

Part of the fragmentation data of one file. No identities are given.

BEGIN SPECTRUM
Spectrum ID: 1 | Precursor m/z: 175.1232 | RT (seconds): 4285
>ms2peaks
[175.1232,100]
END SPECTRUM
